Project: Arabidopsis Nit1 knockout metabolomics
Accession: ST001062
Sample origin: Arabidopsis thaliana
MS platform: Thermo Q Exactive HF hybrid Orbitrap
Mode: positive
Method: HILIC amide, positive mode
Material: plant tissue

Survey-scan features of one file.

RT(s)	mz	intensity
82	174.113	2.8e6
82	191.085	2.8e6
82	335.161	2.3e6
82	137.060	1.9e6
82	128.107	1.5e6
82	116.071	1.4e6
82	333.134	1.2e6
82	199.144	1.1e6
82	139.076	1.1e6
82	438.176	1.0e6
82	111.055	9.0e5
83	86.060	7.4e6
83	195.992	5.8e6
83	266.034	3.7e6
83	159.113	3.1e6
83	112.039	2.3e6
83	161.075	2.0e6
83	405.061	1.2e6
83	60.045	1.1e6
83	573.489	7.3e6
83	762.528	6.8e6
83	575.504	3.5e6
83	764.544	3.1e6
83	162.058	3.0e6
83	194.067	2.9e6
83	593.187	2.5e6
83	192.077	2.1e6
83	579.535	2.0e6
83	229.071	1.9e6
83	745.502	1.9e6
83	188.092	1.7e6
83	84.045	1.6e6
83	264.108	1.5e6
83	577.520	1.4e6
83	63.907	1.4e6
83	768.576	9.7e5
83	212.149	4.3e6
83	743.487	2.3e6
83	549.488	1.9e6
83	351.108	1.9e6
83	147.044	1.1e6
83	631.143	9.8e5
83	738.530	9.5e5
84	144.982	4.9e6
84	84.045	4.5e6
84	283.175	2.9e6
84	374.145	1.5e6
84	110.060	1.1e6
84	232.191	1.0e6
84	214.180	1.0e6
85	102.128	4.8e6
85	164.074	4.8e6
85	114.091	1.0e6
85	392.024	9.6e5
85	122.097	9.6e5
86	221.092	7.4e6
86	388.254	7.2e6
86	279.138	5.4e6
86	149.074	3.9e6
86	130.159	2.1e6
86	125.071	1.9e6
86	332.332	1.5e6
86	261.127	1.5e6
86	102.055	1.4e6
86	258.072	8.9e5
86	89.071	7.7e6
86	432.281	3.9e6
86	242.284	2.0e6
87	168.123	6.9e6
87	61.040	1.2e6
87	79.021	7.8e6
87	229.038	1.6e6
87	189.053	1.4e6
87	89.060	1.2e6
87	213.064	9.4e5
87	128.071	8.9e5
87	304.300	1.3e6
87	181.097	1.0e6
88	158.027	4.6e6
88	88.076	4.4e6
88	194.031	1.2e6
89	476.307	1.4e6
89	139.087	1.0e6
89	218.007	2.7e6
89	202.033	1.3e6
89	284.332	1.3e6
89	241.973	9.9e5
89	421.017	9.6e5
90	252.018	3.5e6
90	163.133	2.2e6
90	118.086	2.2e6
92	88.076	4.4e6
92	61.040	1.1e6
92	116.071	1.2e6
93	130.159	1.7e6
94	166.036	3.9e6
94	410.131	2.5e6
94	164.107	9.6e5
95	144.982	7.2e6
96	118.065	1.9e6
97	126.055	1.3e6
97	105.954	1.0e6
97	191.082	4.2e6
97	88.076	4.1e6
97	195.123	2.2e6
97	116.071	2.0e6
98	123.964	1.7e6
98	103.956	5.6e6
98	121.966	4.2e6
98	126.055	1.6e6
98	131.962	8.9e5
99	88.076	4.2e6
99	104.071	2.1e6
99	130.159	2.0e6
99	121.040	1.8e6
99	61.040	1.3e6
99	123.055	2.3e6
99	92.037	1.1e6
100	151.079	2.0e6
100	139.050	7.1e6
100	121.040	4.3e6
100	322.092	2.1e6
102	96.044	1.1e6
103	214.253	4.4e6
103	144.066	1.1e6
104	230.248	1.1e6
104	238.100	1.0e6
105	118.065	1.9e6
105	88.076	4.1e6
105	121.040	1.7e6
106	396.115	1.2e6
107	87.055	5.7e6
108	206.121	2.3e6
109	163.133	2.3e6
109	61.040	1.1e6
110	146.064	6.9e6
111	387.202	1.3e6
112	272.132	8.9e5
112	146.064	6.9e6
113	146.064	6.8e6
113	829.232	1.3e6
113	813.258	1.1e6
113	102.055	9.7e5
114	137.063	8.2e6
114	144.982	6.1e6
114	535.182	4.9e6
114	808.303	4.2e6
114	119.053	1.1e6
114	517.171	9.7e5
115	214.085	9.9e5
116	122.097	5.9e6
116	369.118	2.0e6
116	235.181	1.2e6
117	210.097	1.2e6
117	168.066	1.8e6
117	91.054	1.4e6
119	144.175	1.6e6
120	201.142	6.1e6
120	91.054	3.9e6
120	180.102	2.9e6
120	202.126	1.3e6
120	179.070	1.2e6
120	598.250	1.1e6
120	119.049	1.0e6
121	161.063	1.3e6
121	118.065	5.8e6
121	147.044	4.8e6
121	109.043	3.8e6
121	91.054	3.6e6
121	137.060	2.6e6
121	419.155	1.8e6
121	464.213	7.6e6
121	109.046	2.2e6
121	430.390	1.0e6
122	161.063	5.1e6
122	127.123	2.0e6
123	179.074	4.9e6
123	130.050	2.3e6
124	155.070	5.4e6
124	118.065	4.1e6
124	146.060	2.3e6
124	207.077	2.0e6
124	105.034	1.8e6
124	95.049	1.6e6
124	225.076	1.5e6
124	183.065	9.0e5
125	402.358	1.3e6
126	149.023	1.4e6
126	223.133	4.3e6
126	369.191	3.7e6
127	146.081	2.4e6
127	86.060	1.9e6
127	220.082	1.8e6
127	143.000	1.3e6
127	392.075	1.3e6
127	406.234	9.6e5
128	189.128	3.5e6
128	183.138	2.7e6
128	92.037	1.3e6
128	88.076	4.1e6
